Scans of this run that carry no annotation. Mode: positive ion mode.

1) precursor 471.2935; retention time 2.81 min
strong (>30%): 314.2190 427.3033
medium (5-30%): 253.1662 271.1769 279.1820 288.2034 315.2225 410.2767 428.3064
weak (<5%): 297.1922

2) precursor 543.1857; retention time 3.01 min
strong (>30%): 244.0958 361.1510 424.0911 440.1096 441.1172 442.1006 458.1202 459.1277
medium (5-30%): 135.0919 243.0880 245.1012 246.0879 283.1083 344.1248 371.1007 381.0854 398.1108 399.0952 443.1049 460.1312
weak (<5%): 219.0767 425.0945

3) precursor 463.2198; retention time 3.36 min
strong (>30%): 244.0958 378.1539 379.1616
medium (5-30%): 243.0880 362.1352 380.1649

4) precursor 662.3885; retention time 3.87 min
strong (>30%): 234.1239 249.1712 277.1662 390.2503
medium (5-30%): 229.1547 278.1696 342.2389 391.2532
weak (<5%): 362.2547

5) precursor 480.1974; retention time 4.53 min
strong (>30%): 226.0690 382.2206
medium (5-30%): 383.2240

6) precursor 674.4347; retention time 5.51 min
strong (>30%): 228.1962 339.2284
medium (5-30%): 173.1287 187.1444 201.1236 205.1187 219.1343 256.1910 340.2318 357.2387 438.2966 452.3127
weak (<5%): 288.1557 313.2128 410.3019

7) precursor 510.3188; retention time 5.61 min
strong (>30%): 397.2315 510.3154
medium (5-30%): 398.2348
weak (<5%): 142.0477 379.2212 492.3046

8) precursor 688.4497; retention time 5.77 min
strong (>30%): 228.1961 256.1910 339.2282
medium (5-30%): 187.1443 201.1235 215.1393 219.1343 302.1714 340.2317 357.2388 424.3172 452.3123
weak (<5%): 284.1607 313.2124

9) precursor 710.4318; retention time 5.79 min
strong (>30%): 597.3478 710.4321
medium (5-30%): 598.3508
weak (<5%): 464.3098 536.2942 579.3374 666.4028 692.4213

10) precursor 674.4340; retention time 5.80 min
strong (>30%): 219.1344 228.1962 256.1911 325.2126 343.2234
medium (5-30%): 173.1287 201.1236 288.1558 326.2161 410.3025 438.2967
weak (<5%): 229.1993 270.1455

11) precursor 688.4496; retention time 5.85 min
strong (>30%): 228.1961 256.1910 339.2283
medium (5-30%): 187.1443 201.1235 215.1394 219.1342 302.1714 340.2316 357.2388 424.3174 452.3124
weak (<5%): 284.1609 313.2126

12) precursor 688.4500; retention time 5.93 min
strong (>30%): 228.1963 256.1911 339.2284
medium (5-30%): 187.1444 201.1237 215.1396 219.1344 302.1715 313.2126 340.2318 357.2390 424.3174 452.3125

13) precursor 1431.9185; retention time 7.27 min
strong (>30%): 339.2283 452.3125
medium (5-30%): 197.1288 219.1343 228.1962 256.1911 284.1610 357.2392 387.2610 424.3176 470.3228 539.3455 557.3560
weak (<5%): 187.1444 201.1237 302.1714 340.2312 521.3344

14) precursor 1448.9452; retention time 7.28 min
strong (>30%): 339.2282 452.3123
medium (5-30%): 219.1344 228.1962 256.1910 284.1607 302.1713 340.2316 357.2388 424.3174 470.3241 521.3332 539.3450 557.3555
weak (<5%): 187.1440 387.2609 397.2448 415.2556 670.4382

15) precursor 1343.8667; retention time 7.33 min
strong (>30%): 339.2285 452.3126
medium (5-30%): 219.1346 228.1962 256.1911 284.1610 302.1717 340.2320 357.2389 424.3176 438.2969 470.3230 521.3344 539.3443 557.3552
weak (<5%): 187.1442 201.1237

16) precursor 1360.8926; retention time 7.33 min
strong (>30%): 339.2285 452.3125
medium (5-30%): 219.1344 228.1964 256.1911 284.1611 302.1715 340.2319 357.2391 415.2545 424.3175 438.2973 453.3153 470.3233 539.3445 557.3552
weak (<5%): 187.1444 401.2401 521.3331 532.3345 670.4407

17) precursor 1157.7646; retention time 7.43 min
strong (>30%): 215.1394 228.1962 233.1499 256.1910 328.2235 339.2283 357.2387 415.2556 433.2663 452.3124 470.3234
medium (5-30%): 187.1443 201.1235 219.1344 284.1609 302.1714 346.2345 424.3173 539.3445 557.3553 601.4181 902.5820

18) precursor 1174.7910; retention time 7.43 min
strong (>30%): 233.1499 256.1909 328.2234 339.2283 357.2390 415.2556 433.2662 452.3127 470.3231 601.4178
medium (5-30%): 215.1395 219.1343 228.1963 284.1609 302.1712 346.2345 424.3175 539.3446 557.3549 629.3878 688.4498 902.5836

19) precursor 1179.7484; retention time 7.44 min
strong (>30%): 710.4319 1179.7474
medium (5-30%): 597.3477 711.4363 1066.6691
weak (<5%): 692.4187 1067.6654 1135.7205

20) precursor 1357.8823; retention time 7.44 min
strong (>30%): 339.2283 452.3123
medium (5-30%): 187.1443 201.1235 219.1342 228.1961 256.1910 284.1608 302.1713 340.2317 357.2388 387.2607 397.2451 415.2555 424.3173 470.3231 521.3338 539.3443 557.3550
weak (<5%): 197.1286 215.1393 670.4393

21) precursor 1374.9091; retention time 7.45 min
strong (>30%): 339.2283 452.3124
medium (5-30%): 219.1343 228.1962 256.1910 284.1608 302.1714 340.2318 357.2389 387.2605 397.2450 415.2556 424.3174 453.3159 470.3231 521.3339 539.3445 557.3551 670.4397
weak (<5%): 187.1443 197.1287 215.1393

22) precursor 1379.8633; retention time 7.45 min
strong (>30%): 692.4216 710.4317 1379.8647
medium (5-30%): 579.3373 597.3476 693.4226 711.4359 1266.7760
weak (<5%): 339.2295 340.2325 453.3158 454.3198

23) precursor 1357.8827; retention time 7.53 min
strong (>30%): 339.2285 452.3126
medium (5-30%): 201.1237 219.1342 228.1963 256.1912 284.1608 302.1712 340.2320 357.2389 415.2555 424.3174 438.2970 470.3235 539.3448 557.3560
weak (<5%): 187.1443

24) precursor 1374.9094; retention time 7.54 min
strong (>30%): 339.2285 452.3125
medium (5-30%): 219.1345 228.1963 256.1912 284.1608 340.2324 357.2390 424.3181 438.2970 470.3233 539.3446 557.3557
weak (<5%): 187.1444 201.1238 302.1716 387.2603 415.2568 521.3354

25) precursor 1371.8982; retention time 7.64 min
strong (>30%): 339.2284 452.3125
medium (5-30%): 187.1443 219.1343 228.1962 256.1911 284.1609 302.1714 340.2318 357.2389 387.2609 424.3176 470.3234 539.3447 557.3552
weak (<5%): 197.1287 201.1236 215.1394 397.2450 415.2557 521.3342

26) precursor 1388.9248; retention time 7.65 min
strong (>30%): 339.2283 452.3124
medium (5-30%): 219.1343 228.1962 256.1911 284.1609 302.1714 340.2317 357.2389 387.2608 424.3175 470.3229 539.3445 557.3552
weak (<5%): 187.1443 201.1235 215.1394 397.2452 415.2555 453.3160 521.3338

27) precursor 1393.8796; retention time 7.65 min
strong (>30%): 706.4374 710.4323 1393.8807
medium (5-30%): 339.2284 597.3488 707.4418 711.4355
weak (<5%): 340.2320

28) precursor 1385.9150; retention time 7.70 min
strong (>30%): 256.2274 339.2284 367.2598 452.3125 480.3438
medium (5-30%): 187.1442 219.1342 228.1963 256.1911 284.1607 284.2224 302.1711 357.2389 385.2696 397.2452 415.2553 424.3176 452.3490 498.3533 539.3438 557.3554 567.3750

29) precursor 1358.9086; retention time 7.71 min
strong (>30%): 323.2334 339.2285 452.3123
medium (5-30%): 187.1442 219.1340 228.1962 256.1916 284.1611 302.1711 340.2323 357.2394 387.2603 397.2458 408.3232 415.2557 424.3173 433.2658 436.3173 454.3288 470.3232 523.3491 539.3426

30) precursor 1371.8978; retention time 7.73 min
strong (>30%): 339.2284 452.3124
medium (5-30%): 201.1235 215.1393 219.1341 228.1962 256.1911 284.1608 302.1716 340.2321 357.2390 387.2610 415.2557 424.3177 453.3166 470.3228 539.3447 557.3552
weak (<5%): 397.2443 521.3337

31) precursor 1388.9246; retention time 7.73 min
strong (>30%): 339.2284 452.3124
medium (5-30%): 187.1444 197.1288 201.1232 215.1392 219.1343 228.1962 256.1910 284.1606 302.1715 340.2316 357.2387 397.2456 415.2555 424.3166 453.3140 470.3230 521.3348 539.3442 557.3561 670.4381

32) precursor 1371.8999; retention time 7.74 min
strong (>30%): 339.2284 452.3126
medium (5-30%): 219.1344 228.1962 256.1914 284.1610 302.1716 340.2317 357.2391 387.2615 424.3177 470.3240 539.3451 557.3558
weak (<5%): 187.1442 197.1288 215.1390 415.2558 502.2872 521.3338

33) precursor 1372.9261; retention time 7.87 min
strong (>30%): 323.2334 339.2286 452.3123
medium (5-30%): 187.1446 197.1287 201.1234 219.1343 228.1961 256.1910 284.1610 302.1717 340.2313 357.2391 387.2613 408.3234 415.2566 424.3183 436.3175 454.3274 470.3233 523.3486 541.3579

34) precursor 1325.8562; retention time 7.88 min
strong (>30%): 339.2284
medium (5-30%): 201.1236 219.1343 228.1962 256.1910 340.2317 357.2389 383.2292 424.3176 438.2971 452.3126 521.3345 539.3449
weak (<5%): 197.1285 284.1609 401.2401 410.3019 557.3555 1070.6731

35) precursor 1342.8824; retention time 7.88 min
strong (>30%): 339.2284
medium (5-30%): 219.1342 228.1962 256.1910 340.2317 424.3174 438.2969 452.3126 521.3334 539.3449 557.3551 1052.6602 1070.6726
weak (<5%): 197.1286 201.1236 284.1610 357.2391 383.2298 387.2606 410.3029 619.3669 656.4243

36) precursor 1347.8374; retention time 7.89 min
strong (>30%): 1347.8381
medium (5-30%): 579.3392 678.4055 692.4213
weak (<5%): 278.2985 328.8570 340.2320 454.3171 556.3925 583.4833 693.4258 1154.5974 1329.8253

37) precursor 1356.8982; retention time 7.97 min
strong (>30%): 339.2283 452.3124
medium (5-30%): 219.1343 228.1961 256.1910 284.1609 340.2317 387.2607 397.2453 415.2556 424.3175 521.3337 539.3445 557.3549 633.3821 670.4393 1066.6765 1084.6869
weak (<5%): 197.1285 201.1235 470.3231 615.3719

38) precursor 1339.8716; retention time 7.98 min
strong (>30%): 339.2283 452.3124
medium (5-30%): 201.1236 219.1342 228.1961 256.1910 284.1608 340.2318 357.2387 387.2608 397.2451 415.2555 424.3175 470.3233 521.3337 539.3445 557.3552
weak (<5%): 169.1337 197.1286 302.1713 369.2502 670.4395

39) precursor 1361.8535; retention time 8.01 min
strong (>30%): 692.4215 1361.8536
medium (5-30%): 579.3373 693.4246
weak (<5%): 339.2281 340.2320 1248.7682 1261.7633 1343.8430

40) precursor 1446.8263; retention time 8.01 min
strong (>30%): 1361.8524 1362.8546
medium (5-30%): 692.4228

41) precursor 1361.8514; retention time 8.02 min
strong (>30%): 692.4216 1361.8538
medium (5-30%): 579.3378 693.4255
weak (<5%): 1248.7687 1261.7645 1343.8416

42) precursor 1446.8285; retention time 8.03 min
strong (>30%): 1361.8541 1362.8534
medium (5-30%): 692.4230 1196.0526 1361.6995
weak (<5%): 715.2031 742.9581 1056.5223 1240.3060

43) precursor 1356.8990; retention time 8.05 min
strong (>30%): 339.2284 452.3128
medium (5-30%): 201.1235 219.1344 228.1962 256.1911 284.1611 340.2315 387.2601 397.2456 415.2561 424.3179 470.3232 521.3341 528.3394 539.3449 557.3559 633.3842 652.4290 670.4422 1066.6807 1084.6882

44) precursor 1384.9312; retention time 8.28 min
strong (>30%): 339.2280 367.2596 452.3120 480.3443
medium (5-30%): 201.1232 219.1339 228.1961 256.1903 256.2271 284.1603 387.2606 397.2448 415.2554 424.3184 452.3476 539.3430 557.3537 567.3755 585.3859 615.3710 633.3816 1084.6862

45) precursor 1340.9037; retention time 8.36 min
strong (>30%): 323.2335 339.2285 436.3176 452.3129
medium (5-30%): 197.1282 201.1235 219.1346 228.1964 256.1907 284.1608 302.1712 397.2446 408.3233 415.2547 424.3180 502.2877 523.3498 539.3438 541.3582 557.3550 633.3813 1068.6882

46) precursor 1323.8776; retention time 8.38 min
strong (>30%): 323.2334 339.2284 436.3177
medium (5-30%): 197.1289 201.1236 219.1344 228.1962 256.1908 284.1610 302.1716 369.2503 387.2608 397.2450 408.3227 415.2557 424.3176 452.3123 502.2874 523.3499 539.3445 557.3556 615.3723

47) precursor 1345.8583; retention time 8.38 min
strong (>30%): 1345.8588
medium (5-30%): 676.4266 692.4210
weak (<5%): 193.8963 208.8876 469.9539 494.7825 563.3436 579.3365 677.4295 692.4756 693.4262 695.7065 748.5869 791.4665 934.2240 1167.1285 1216.7207 1229.0685 1232.7771 1327.8483

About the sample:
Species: Pseudomonas sp. GM79
MS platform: Q Exactive
This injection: medium: R2A; strain: Pseudomonas sp. GM79; method: C18 reverse phase, positive mode, Q Exactive; material: culture supernatant; extract: methanol-water (1:1)
Data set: Populus trees 153 microbial isolates
Tags: Populus tree, Plant-microbiome
